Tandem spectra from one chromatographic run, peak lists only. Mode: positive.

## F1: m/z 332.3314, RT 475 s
332.334  100; 240.269  31
91.055  19; 139.082  7
309.121  6; 136.936  5
238.088  5; 241.278  5
90.054  5; 88.074  5
138.968  5; 193.083  4
260.077  4; 239.176  4
290.187  4; 211.154  4
92.056  3; 313.216  3
311.069  3; 230.092  3
309.051  3; 135.121  3

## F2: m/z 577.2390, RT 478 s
577.239  100; 507.248  70
537.253  42; 350.141  39
346.244  37; 271.061  25
538.246  24; 508.259  23
170.981  14; 507.192  14
244.176  13; 501.226  13
575.526  13; 349.147  12
290.077  12; 547.197  11
492.105  11; 273.078  11
289.115  10; 320.230  10
483.459  10; 230.092  10

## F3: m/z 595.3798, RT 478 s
595.379  100; 229.087  18
509.272  7; 510.268  5
501.225  5; 349.146  4
243.118  3; 593.229  3
365.005  3; 337.213  3
310.174  3; 131.160  2
277.149  2; 502.242  2
338.208  2; 240.060  2
448.107  2; 190.059  2
458.976  2; 479.303  2
156.934  2; 183.981  2

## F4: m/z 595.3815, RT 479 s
595.381  100; 509.268  14
229.088  13; 501.229  5
175.040  4; 441.115  3
358.203  3; 337.274  3
257.018  3; 473.199  3
136.925  3; 268.130  3
593.320  3; 510.278  3
284.165  2; 593.230  2
440.111  2; 214.120  2
167.111  2; 220.981  2
349.152  2; 481.168  2

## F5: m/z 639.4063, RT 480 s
639.409  100; 553.294  8
507.241  5; 515.309  5
461.211  4; 271.154  4
353.060  4; 489.171  4
393.138  3; 554.299  3
526.667  3; 229.096  3
574.339  3; 227.008  3
265.129  3; 281.077  3
227.126  3; 347.169  3
388.147  3; 337.138  2
393.221  2; 636.472  2

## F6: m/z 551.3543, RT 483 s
551.356  100; 372.243  39
372.743  18; 131.000  5
196.110  5; 317.176  5
373.241  4; 465.238  4
93.072  4; 243.104  3
335.192  3; 293.171  3
149.012  2; 549.300  2
374.247  2; 268.167  2
467.254  2; 119.087  1
375.247  1; 294.179  1
373.747  1; 261.228  1

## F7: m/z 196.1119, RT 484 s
131.001  100; 161.037  62
170.041  58; 149.012  48
182.050  27; 152.029  22
179.045  15; 185.029  14
109.102  13; 119.084  13
93.071  12; 167.023  10
122.114  10; 149.130  9
116.022  9; 123.112  9
171.081  8; 170.009  8
155.089  6; 112.993  6
135.089  6; 183.047  6

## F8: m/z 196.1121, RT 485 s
170.042  100; 161.036  82
152.031  68; 131.001  48
143.026  45; 157.065  33
182.047  32; 84.962  24
155.084  23; 185.033  21
169.056  20; 155.048  19
175.044  18; 180.047  18
181.055  18; 83.058  16
145.022  16; 133.015  15
179.044  15; 184.212  15
89.963  15; 130.073  15

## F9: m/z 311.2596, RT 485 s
311.260  100; 97.099  56
95.088  18; 131.005  18
153.021  16; 203.070  16
253.226  16; 230.129  15
290.081  15; 251.067  15
269.085  14; 137.059  13
211.075  13; 285.110  13
183.076  12; 274.148  12
173.058  12; 281.790  12
243.061  11; 131.087  11
304.024  11; 167.025  11

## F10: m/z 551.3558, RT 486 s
551.357  100; 321.148  26
321.242  24; 502.233  21
338.214  18; 251.064  12
311.224  12; 549.343  12
217.046  9; 105.066  9
548.354  8; 141.018  8
338.103  8; 451.985  8
482.053  8; 164.961  7
177.090  7; 297.120  7
324.294  7; 502.133  7
361.069  7; 538.251  7

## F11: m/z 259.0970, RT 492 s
259.097  100; 229.050  20
227.069  8; 201.055  6
217.052  4; 205.050  4
244.075  4; 189.056  3
213.053  2; 228.072  2
230.054  2; 202.028  2
243.064  2; 203.035  1
215.036  1; 202.087  1
217.087  1; 199.075  1
173.061  1; 229.095  1
162.035  1; 226.058  1

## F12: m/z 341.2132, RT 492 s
341.215  100; 123.041  16
173.028  7; 235.145  3
339.050  3; 97.064  3
162.137  3; 297.093  3
221.020  3; 212.043  2
248.046  2; 250.005  2
209.026  2; 178.933  2
282.083  2; 125.974  2
131.046  2; 161.060  2
313.005  2; 314.062  2
321.147  2; 116.067  2

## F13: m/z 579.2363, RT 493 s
281.079  100; 349.146  83
321.148  48; 321.246  33
322.148  28; 577.409  17
203.177  16; 350.143  15
163.041  14; 105.065  13
282.730  12; 577.242  12
401.167  12; 575.501  12
159.032  11; 147.041  11
163.149  11; 274.076  11
577.197  11; 147.082  10
350.005  10; 429.142  10

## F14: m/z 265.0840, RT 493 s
253.813  100; 117.059  92
97.107  71; 97.064  68
189.057  66; 185.058  61
133.101  58; 218.972  58
185.011  55; 84.054  53
229.088  50; 243.074  50
149.017  47; 200.058  42
179.039  40; 193.082  37
84.961  35; 123.114  32
181.059  32; 159.032  31

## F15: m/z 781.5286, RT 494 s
781.528  100; 481.360  2
482.386  2; 508.247  1
267.065  1; 778.571  1
99.115  1; 265.085  1
501.230  1; 457.210  1
319.199  1; 585.786  1
283.091  1; 550.506  1
86.094  1; 377.238  1
90.974  1; 325.180  1
342.160  1; 195.149  1
303.079  1; 567.097  1

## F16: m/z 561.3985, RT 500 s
561.401  100; 559.314  6
251.063  5; 121.102  5
445.277  5; 321.149  5
559.385  5; 457.191  5
337.153  4; 164.959  4
519.243  4; 403.293  4
481.314  4; 409.127  4
493.218  4; 155.101  3
175.942  3; 207.099  3
353.219  3; 507.209  3
384.101  3; 425.078  3

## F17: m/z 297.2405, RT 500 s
297.241  100; 175.037  26
163.038  23; 231.102  16
243.105  12; 274.089  10
283.091  10; 273.079  7
165.051  6; 259.159  6
279.228  5; 133.083  5
147.044  5; 223.144  5
167.108  5; 207.144  5
225.043  5; 285.074  5
293.083  4; 211.075  4
176.040  4; 233.978  4

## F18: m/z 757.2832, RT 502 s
757.282  100; 411.068  13
621.163  10; 441.117  10
426.091  6; 237.071  5
185.025  4; 427.098  4
147.043  3; 440.111  3
444.105  2; 622.177  2
325.233  2; 419.134  2
265.086  2; 458.132  2
321.034  2; 754.434  2
109.099  2; 420.134  2
177.053  2; 398.097  2

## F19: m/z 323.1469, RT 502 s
323.149  100; 281.081  49
321.238  11; 241.054  10
271.099  8; 239.068  8
211.075  7; 290.083  6
180.093  6; 285.115  5
282.147  5; 139.007  5
179.083  4; 229.088  4
321.195  4; 171.120  4
205.198  4; 281.122  4
187.077  4; 294.073  4
169.108  4; 121.100  4

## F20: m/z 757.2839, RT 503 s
757.288  100; 441.114  12
621.168  12; 411.072  10
426.098  8; 575.443  7
427.099  7; 249.033  7
442.117  6; 147.042  6
397.079  6; 373.094  5
393.008  5; 383.073  5
441.080  5; 319.135  5
494.749  5; 576.129  5
155.098  4; 325.177  4
374.081  4; 306.276  4

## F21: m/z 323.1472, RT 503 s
323.148  100; 281.081  29
255.061  12; 297.114  12
155.087  12; 202.013  12
186.219  10; 321.139  10
151.115  9; 211.885  8
302.102  8; 221.086  7
321.237  7; 320.714  7
227.099  6; 282.079  6
123.042  6; 230.099  6
285.106  6; 321.203  6
117.996  6; 231.109  6

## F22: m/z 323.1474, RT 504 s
323.147  100; 281.078  41
241.051  12; 285.107  8
283.080  7; 271.098  7
303.052  7; 203.179  7
299.092  6; 123.082  6
184.208  6; 267.227  6
145.064  5; 272.073  5
248.212  5; 201.057  5
123.044  5; 189.162  5
213.057  5; 239.068  5
266.077  5; 282.071  5

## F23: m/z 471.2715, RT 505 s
471.268  100; 229.083  15
199.023  12; 174.117  10
283.186  10; 387.319  10
109.100  9; 119.056  9
228.078  9; 208.007  8
358.188  8; 139.026  8
417.155  8; 213.003  8
244.118  8; 267.134  8
131.085  7; 285.045  7
362.170  7; 188.149  7
211.031  7; 154.184  7

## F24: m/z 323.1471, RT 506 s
323.146  100; 281.081  42
186.221  15; 299.087  14
211.075  9; 213.058  7
271.098  7; 211.764  7
321.237  6; 265.081  6
321.190  6; 288.237  6
136.059  5; 213.029  5
137.100  5; 253.087  5
207.144  5; 297.117  5
225.023  4; 207.039  4
229.052  4; 195.030  4

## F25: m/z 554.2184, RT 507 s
554.220  100; 338.101  39
310.105  25; 339.104  17
311.117  17; 280.055  9
268.094  9; 329.208  7
199.065  6; 551.388  6
329.093  6; 295.152  6
323.149  6; 139.009  6
267.044  6; 299.064  5
268.056  5; 171.043  5
131.001  5; 297.216  5
244.119  5; 282.048  5

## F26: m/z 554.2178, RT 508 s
554.220  100; 338.106  49
310.107  43; 329.206  30
483.240  18; 123.042  17
262.993  16; 377.154  15
294.079  15; 184.076  14
465.057  14; 229.051  14
339.103  14; 163.046  13
125.019  13; 252.917  13
269.062  12; 245.083  12
324.153  12; 372.803  12
182.974  11; 420.134  11

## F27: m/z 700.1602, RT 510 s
613.152  100; 313.275  81
700.164  79; 575.508  59
441.090  52; 615.154  43
656.150  34; 616.148  29
483.095  28; 569.156  27
467.129  27; 494.110  27
439.090  26; 573.488  26
614.152  26; 597.165  24
576.513  23; 229.088  22
495.128  21; 596.144  21
571.146  19; 570.164  18

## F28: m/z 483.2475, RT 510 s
483.248  100; 170.978  62
227.007  18; 481.363  15
481.204  14; 251.071  14
259.098  13; 229.084  12
481.323  12; 270.085  10
312.992  9; 124.936  9
185.057  8; 197.111  7
305.157  7; 197.153  7
275.073  7; 281.080  7
322.128  6; 137.059  6
245.016  6; 380.068  6

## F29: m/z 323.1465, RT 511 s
323.148  100; 281.081  23
297.114  13; 299.091  12
217.048  8; 229.087  7
321.239  7; 259.100  7
285.116  7; 262.925  5
116.067  5; 239.074  5
166.081  5; 271.102  5
198.063  5; 265.110  5
301.160  5; 247.960  4
238.061  4; 211.071  4
262.049  4; 172.049  4

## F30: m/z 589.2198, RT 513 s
361.141  100; 251.069  56
362.146  51; 379.151  29
345.243  24; 265.093  12
368.167  11; 363.149  9
587.253  9; 402.982  8
587.361  8; 346.248  8
437.224  8; 347.256  7
380.152  7; 213.063  7
225.017  6; 205.095  6
351.151  6; 269.083  6
361.006  6; 479.152  6

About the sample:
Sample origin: Citrus sinensis
Acquired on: maXis 4G
Preparation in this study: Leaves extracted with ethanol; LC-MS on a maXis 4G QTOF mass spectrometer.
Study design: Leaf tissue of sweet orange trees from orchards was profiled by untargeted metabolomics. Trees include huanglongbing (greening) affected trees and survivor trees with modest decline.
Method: maXis 4G LC-MS
Extract: ethanol
Material: leaf
Title: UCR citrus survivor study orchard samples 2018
